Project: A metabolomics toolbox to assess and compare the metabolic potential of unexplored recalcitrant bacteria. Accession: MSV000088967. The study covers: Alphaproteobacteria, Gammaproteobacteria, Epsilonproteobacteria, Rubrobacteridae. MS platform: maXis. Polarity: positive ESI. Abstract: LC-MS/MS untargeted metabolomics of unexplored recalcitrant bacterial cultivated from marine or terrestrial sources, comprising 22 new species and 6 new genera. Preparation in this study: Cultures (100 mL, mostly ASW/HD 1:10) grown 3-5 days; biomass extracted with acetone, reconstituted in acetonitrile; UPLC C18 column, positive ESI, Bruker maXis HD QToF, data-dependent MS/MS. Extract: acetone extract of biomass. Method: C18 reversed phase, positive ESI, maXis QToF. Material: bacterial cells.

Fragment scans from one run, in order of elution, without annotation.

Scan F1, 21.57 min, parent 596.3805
{"productMz": [595.380,596.381],
 "i": [132,999]}

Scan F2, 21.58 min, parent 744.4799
{"productMz": [166.975,181.986,195.001,462.225,744.479],
 "i": [170,24,19,78,999]}

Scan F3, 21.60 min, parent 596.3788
{"productMz": [595.379,596.380],
 "i": [154,999]}

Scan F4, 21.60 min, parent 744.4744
{"productMz": [166.975,181.985,462.225,744.480],
 "i": [174,30,69,999]}

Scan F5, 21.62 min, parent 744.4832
{"productMz": [166.975,181.985,462.226,744.480],
 "i": [192,26,86,999]}

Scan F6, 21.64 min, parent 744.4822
{"productMz": [166.975,181.986,462.225,463.229,744.481],
 "i": [159,18,96,18,999]}

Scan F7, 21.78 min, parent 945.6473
{"productMz": [744.479,945.647],
 "i": [33,999]}

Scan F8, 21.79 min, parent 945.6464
{"productMz": [744.478,945.646],
 "i": [50,999]}

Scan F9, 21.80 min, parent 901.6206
{"productMz": [901.619],
 "i": [999]}

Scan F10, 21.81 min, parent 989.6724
{"productMz": [718.466,989.672],
 "i": [46,999]}

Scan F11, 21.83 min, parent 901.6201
{"productMz": [901.621],
 "i": [999]}

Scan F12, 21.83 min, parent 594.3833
{"productMz": [594.382],
 "i": [999]}

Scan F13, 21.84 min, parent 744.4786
{"productMz": [166.975,181.985,462.225,744.481],
 "i": [196,22,73,999]}

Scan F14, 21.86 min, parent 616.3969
{"productMz": [616.397],
 "i": [999]}

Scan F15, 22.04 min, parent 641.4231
{"productMz": [639.404,641.423],
 "i": [42,999]}

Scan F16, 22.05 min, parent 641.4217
{"productMz": [639.405,641.423],
 "i": [31,999]}

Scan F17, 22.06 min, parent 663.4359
{"productMz": [662.428,662.929,663.436],
 "i": [77,94,999]}

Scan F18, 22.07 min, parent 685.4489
{"productMz": [684.441,684.943,685.448],
 "i": [110,92,999]}

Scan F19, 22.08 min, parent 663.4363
{"productMz": [662.427,662.929,663.435],
 "i": [202,167,999]}

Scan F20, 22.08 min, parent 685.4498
{"productMz": [684.440,684.942,685.449],
 "i": [152,153,999]}

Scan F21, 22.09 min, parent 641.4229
{"productMz": [639.406,641.422],
 "i": [24,999]}

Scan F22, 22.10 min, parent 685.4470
{"productMz": [683.432,685.448],
 "i": [35,999]}

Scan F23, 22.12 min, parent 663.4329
{"productMz": [662.428,662.930,663.435],
 "i": [682,590,999]}

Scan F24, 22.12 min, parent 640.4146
{"productMz": [639.407,640.415],
 "i": [166,999]}

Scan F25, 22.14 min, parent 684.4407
{"productMz": [683.433,684.441],
 "i": [49,999]}

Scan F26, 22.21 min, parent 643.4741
{"productMz": [640.916,641.420,641.923,643.474],
 "i": [194,204,174,999]}

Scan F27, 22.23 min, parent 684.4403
{"productMz": [683.429,684.441],
 "i": [47,999]}

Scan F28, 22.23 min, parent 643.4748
{"productMz": [640.918,641.423,641.923,643.474],
 "i": [103,114,94,999]}

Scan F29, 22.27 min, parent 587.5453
{"productMz": [585.469,587.547],
 "i": [80,999]}

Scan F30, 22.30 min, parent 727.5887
{"productMz": [137.069,613.517,727.594],
 "i": [268,54,999]}

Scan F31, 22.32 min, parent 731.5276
{"productMz": [728.968,729.473,729.599,729.975,731.526],
 "i": [76,99,100,73,999]}

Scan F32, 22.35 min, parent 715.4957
{"productMz": [166.975,181.986,436.209,713.517,715.496],
 "i": [612,61,74,118,999]}

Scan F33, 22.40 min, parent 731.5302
{"productMz": [729.471,729.602,729.970,731.527],
 "i": [65,117,46,999]}

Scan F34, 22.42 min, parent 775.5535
{"productMz": [70.065,719.629,775.552],
 "i": [17,27,999]}

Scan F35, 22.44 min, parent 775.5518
{"productMz": [719.627,773.503,775.552],
 "i": [27,13,999]}

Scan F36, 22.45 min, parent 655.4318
{"productMz": [586.867,652.942,653.421,653.926,655.432],
 "i": [49,49,61,47,999]}

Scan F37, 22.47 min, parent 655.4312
{"productMz": [586.867,587.367,653.425,655.432],
 "i": [64,37,60,999]}

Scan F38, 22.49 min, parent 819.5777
{"productMz": [749.576,750.578,751.584,819.578],
 "i": [88,49,14,999]}

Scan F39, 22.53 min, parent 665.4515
{"productMz": [633.422,663.434,663.461,663.937,665.450],
 "i": [66,130,96,137,999]}

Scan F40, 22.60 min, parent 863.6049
{"productMz": [863.604],
 "i": [999]}
